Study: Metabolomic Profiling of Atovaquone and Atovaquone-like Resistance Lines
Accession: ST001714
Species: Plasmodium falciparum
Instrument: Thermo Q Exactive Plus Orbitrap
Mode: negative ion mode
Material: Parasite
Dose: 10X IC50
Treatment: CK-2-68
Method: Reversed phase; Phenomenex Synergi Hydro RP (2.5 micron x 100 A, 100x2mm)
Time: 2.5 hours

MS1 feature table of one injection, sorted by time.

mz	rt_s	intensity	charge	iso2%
210.150	759	2.8e5	1	-
236.023	759	1.8e5	-	-
213.075	759	1.3e5	-	-
183.027	759	1.1e5	-	-
150.056	759	3.9e5	-	-
157.051	759	1.6e5	-	-
199.059	759	1.2e5	-	-
228.124	759	1.1e5	-	-
174.077	759	9.5e4	-	-
474.184	760	3.1e5	1	-
610.271	760	1.5e5	1	-
297.188	760	9.4e4	-	-
292.096	762	1.2e5	-	-
174.041	763	2.6e5	-	-
327.038	763	2.1e5	-	-
273.066	763	1.6e5	-	-
186.077	763	1.3e5	-	-
310.169	763	1.2e5	-	-
296.184	763	5.7e5	-	-
131.035	763	2.9e5	-	-
202.109	763	2.7e5	1	-
112.040	763	1.9e5	-	-
280.132	763	1.4e5	-	-
372.171	763	1.1e5	-	-
178.973	763	9.5e4	-	-
343.076	765	4.7e5	1	-
141.056	765	3.0e5	1	-
359.041	765	1.2e5	-	-
262.070	765	1.1e5	-	-
262.130	766	1.4e5	-	-
283.055	766	1.4e5	-	-
365.058	766	1.0e5	-	-
159.066	766	6.5e5	-	-
234.976	767	2.1e5	-	-
238.085	767	1.3e5	-	-
227.090	768	3.5e5	-	-
290.197	769	1.7e5	1	-
173.045	769	3.5e5	1	-
161.046	769	2.9e5	-	-
257.078	769	1.4e5	-	-
160.935	770	1.0e5	-	-
243.062	771	4.0e5	1	-
844.360	772	1.8e5	-	-
630.118	772	1.0e5	2	-
649.092	773	1.8e5	-	-
928.212	773	1.2e5	2	-
324.042	773	9.2e4	-	-
917.221	774	5.9e5	2	-
417.199	775	3.2e5	1	-
634.131	775	2.9e5	1	-
306.067	775	5.8e5	2	-
166.996	775	4.0e5	1	10
316.060	775	1.2e5	-	-
227.017	775	1.1e5	-	-
141.056	776	1.6e5	-	-
275.034	776	1.2e5	-	-
158.082	777	2.3e5	1	-
128.035	777	9.6e4	-	-
376.136	778	4.8e5	1	-
281.112	778	1.5e5	1	-
188.093	779	9.9e4	-	-
175.061	779	1.9e5	-	-
332.110	779	1.1e5	-	-
655.109	779	9.4e4	-	-
154.087	780	4.6e5	-	-
316.115	780	4.3e5	1	-
200.057	780	2.5e5	-	-
246.062	781	2.1e5	1	-
189.041	781	2.0e5	-	-
286.239	782	2.6e5	1	-
349.027	782	2.1e5	1	-
360.049	782	1.7e5	-	-
229.200	782	3.7e5	-	-
259.094	782	1.2e5	-	-
316.152	783	1.9e5	1	-
358.055	783	1.3e5	-	-
130.051	784	1.8e5	-	-
376.044	784	1.5e5	-	-
230.067	784	1.2e5	-	-
175.025	784	3.4e5	-	-
408.109	784	2.0e5	1	-
280.132	784	1.4e5	-	-
203.093	784	1.3e5	-	-
290.214	784	1.1e5	-	-
232.119	785	1.8e5	-	-
470.226	785	9.7e4	-	-
296.184	785	3.0e5	-	-
373.173	785	2.0e5	1	-
387.323	785	1.4e5	1	-
310.200	785	1.4e5	1	-
364.082	786	3.7e5	1	-
189.077	787	3.5e5	1	-
194.095	787	1.9e5	-	-
171.066	787	5.3e5	-	-
275.089	787	3.7e5	1	-
219.124	787	3.0e5	-	-
127.001	788	4.0e5	-	-
197.080	788	3.8e5	1	-
251.051	788	3.2e5	1	-
244.155	788	2.9e5	-	-
327.038	788	2.1e5	-	-
155.033	788	1.6e5	-	-
266.213	788	1.5e5	1	-
401.339	788	1.0e5	-	-
185.043	789	3.2e5	1	-
202.988	789	2.2e5	-	-
468.247	789	1.8e5	1	-
273.066	789	1.7e5	-	-
181.098	789	1.1e5	-	-
279.083	789	9.6e4	-	-
274.166	789	5.5e5	1	-
242.213	789	3.6e5	1	-
165.056	789	1.0e5	-	-
473.135	790	2.1e5	1	-
128.018	790	1.7e5	-	-
265.083	792	5.5e5	1	-
129.092	792	2.6e5	-	-
250.122	792	1.0e5	-	-
141.056	792	4.5e5	1	-
302.197	792	1.0e5	-	-
305.023	792	9.4e4	-	-
413.205	793	9.4e4	-	-
223.020	794	4.7e5	1	-
168.067	794	2.1e5	-	-
299.006	795	3.2e5	-	-
157.051	795	1.7e5	-	-
231.180	795	1.6e5	-	-
427.130	795	9.3e4	-	-
241.192	795	9.2e4	-	-
149.009	796	1.4e5	-	-
240.124	796	9.7e4	-	-
272.223	797	1.5e5	-	-
259.057	798	1.3e5	-	-
216.051	798	1.1e5	-	-
197.007	799	5.9e5	1	44
296.999	799	5.5e5	1	-
417.163	799	3.8e5	1	-
186.077	799	2.6e5	-	-
270.171	799	1.4e5	-	-
643.117	799	9.7e4	1	-
219.087	799	9.6e4	-	-
231.015	800	7.4e5	1	-
204.124	800	1.8e5	-	-
273.073	800	1.7e5	-	-
272.993	800	1.5e5	-	-
252.997	800	1.3e5	-	-
277.050	800	1.1e5	-	-
551.042	800	9.4e4	-	-
443.125	800	5.9e5	1	4
247.074	800	2.0e5	-	-
180.088	800	1.4e5	-	-
429.021	801	2.5e5	1	-
386.016	801	2.2e5	-	-
160.936	801	1.2e5	-	-
626.052	802	9.5e4	-	-
139.040	803	5.3e5	1	-
201.041	803	2.8e5	1	-
213.075	803	1.6e5	-	-
142.051	803	1.5e5	-	-
216.161	803	1.2e5	-	-
276.182	803	9.6e4	-	-
228.051	804	2.5e5	-	-
215.056	804	1.2e5	-	-
663.015	804	9.4e4	-	-
138.971	805	6.2e5	-	-
248.077	805	2.8e5	1	-
274.057	805	2.0e5	1	-
435.119	805	2.2e5	-	-
273.002	805	1.4e5	-	-
247.039	805	1.1e5	-	-
246.017	806	3.9e5	1	-
333.111	806	3.4e5	1	34
628.057	806	2.5e5	1	-
432.055	806	2.3e5	-	-
343.140	806	1.5e5	1	-
905.045	806	1.4e5	1	-
370.055	806	1.3e5	-	-
461.011	806	1.1e5	-	-
385.187	806	1.1e5	-	-
568.056	806	1.0e5	-	-
284.911	807	2.5e5	1	-
751.042	807	1.8e5	1	-
792.068	807	9.5e4	-	-
210.982	807	2.8e5	-	-
212.978	808	3.8e5	-	-
524.982	808	3.4e5	1	-
282.953	808	2.3e5	-	-
678.986	808	1.6e5	-	-
232.984	808	1.4e5	-	-
211.981	808	1.0e5	-	-
360.971	808	4.8e5	1	-
206.968	808	4.7e5	-	-
248.023	808	3.8e5	1	-
129.056	808	3.3e5	-	-
168.981	808	1.2e5	-	-
437.168	809	6.8e5	1	-
186.114	809	2.3e5	1	-
297.918	809	2.2e5	-	-
161.009	809	1.9e5	-	-
202.036	810	5.8e5	1	-
